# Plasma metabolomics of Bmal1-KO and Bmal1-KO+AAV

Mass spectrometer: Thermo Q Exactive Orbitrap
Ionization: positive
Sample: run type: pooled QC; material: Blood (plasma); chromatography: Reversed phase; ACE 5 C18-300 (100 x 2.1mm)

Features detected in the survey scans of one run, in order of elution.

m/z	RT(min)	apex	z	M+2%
212.110	6.56	1.7e5	1	-
123.080	6.58	3.2e5	-	-
80.050	6.58	3.2e4	-	-
100.112	6.58	3.9e4	-	-
141.110	6.62	4.6e4	-	-
117.139	6.63	4.1e4	-	-
135.044	6.63	3.1e4	-	-
166.122	6.66	1.1e5	-	-
107.070	6.67	4.6e4	-	-
100.076	6.67	5.1e4	-	-
122.547	6.69	5.5e4	-	-
171.034	6.70	3.1e4	-	-
220.100	6.70	2.0e5	1	-
242.081	6.70	1.3e5	-	-
212.149	6.71	3.2e4	-	-
133.086	6.72	3.6e4	-	-
233.078	6.72	2.9e4	-	-
134.045	6.72	9.0e4	-	-
224.110	6.74	1.7e5	1	-
219.098	6.75	1.4e5	-	-
108.518	6.75	8.2e4	-	-
208.100	6.76	1.5e5	1	-
246.055	6.76	4.5e4	-	-
266.105	6.77	2.8e5	1	-
90.967	6.77	2.2e5	-	-
108.978	6.77	1.8e5	-	-
248.957	6.77	4.1e4	-	-
199.029	6.81	3.8e4	-	-
109.515	6.82	4.7e4	-	-
247.166	6.84	3.4e5	1	-
266.105	6.85	3.6e4	-	-
111.039	6.88	2.0e5	-	-
122.547	6.88	1.0e5	-	-
269.062	6.89	6.9e4	-	-
136.043	6.89	4.5e4	-	-
240.105	6.89	1.2e5	1	-
238.093	6.89	4.3e4	-	-
122.547	6.90	1.2e5	-	-
381.119	6.91	9.0e4	1	-
227.113	6.91	2.9e4	-	-
180.159	6.93	2.3e5	-	-
152.128	6.93	3.4e4	-	-
236.127	6.93	3.2e4	-	-
117.091	6.93	8.2e4	-	-
97.515	6.94	6.5e4	-	-
173.030	6.94	3.2e4	-	-
210.112	6.95	1.6e5	1	-
222.112	6.97	4.3e4	-	-
224.110	6.97	1.5e5	1	22
165.113	6.98	3.4e4	-	-
81.521	6.99	1.7e5	-	-
122.096	7.00	4.6e4	-	-
123.498	7.02	1.1e5	-	-
97.991	7.02	5.0e4	-	-
375.000	7.02	3.0e4	-	-
113.009	7.02	3.0e5	-	-
221.964	7.02	2.6e5	-	-
115.512	7.02	2.0e5	-	-
89.108	7.02	1.4e5	-	-
125.018	7.02	1.3e5	-	-
220.018	7.02	5.3e4	-	-
251.034	7.02	5.1e4	-	-
135.027	7.02	4.8e4	-	-
165.016	7.02	3.8e4	-	-
302.981	7.02	3.4e4	-	-
125.496	7.02	3.2e4	-	-
289.003	7.02	2.8e4	-	-
170.015	7.02	2.4e5	2	-
125.515	7.02	1.0e5	-	-
250.966	7.02	6.4e4	-	-
204.961	7.02	6.1e4	-	-
385.028	7.02	6.0e4	-	-
325.035	7.02	6.0e4	-	-
222.972	7.02	5.9e4	-	-
107.523	7.02	5.7e4	-	-
413.265	7.02	4.6e4	-	-
134.501	7.02	4.3e4	-	-
252.967	7.02	3.8e4	-	-
109.500	7.02	3.2e4	-	-
137.022	7.02	2.9e4	-	-
189.019	7.03	1.9e5	-	-
77.006	7.03	1.6e5	-	-
133.522	7.03	1.4e5	-	-
72.081	7.03	1.2e5	-	-
133.503	7.03	1.0e5	-	-
316.998	7.03	7.2e4	1	-
117.526	7.03	6.7e4	-	-
253.005	7.03	6.6e4	-	-
132.503	7.03	6.4e4	-	-
99.014	7.03	5.7e4	-	-
145.011	7.03	4.9e4	-	-
122.014	7.03	4.7e4	-	-
168.068	7.03	3.4e4	-	-
118.506	7.03	2.8e4	-	-
219.017	7.03	2.8e5	-	-
325.993	7.03	9.9e4	-	-
141.071	7.03	7.9e4	-	-
206.961	7.03	7.2e4	-	-
117.029	7.03	6.5e4	-	-
186.974	7.03	6.1e4	-	-
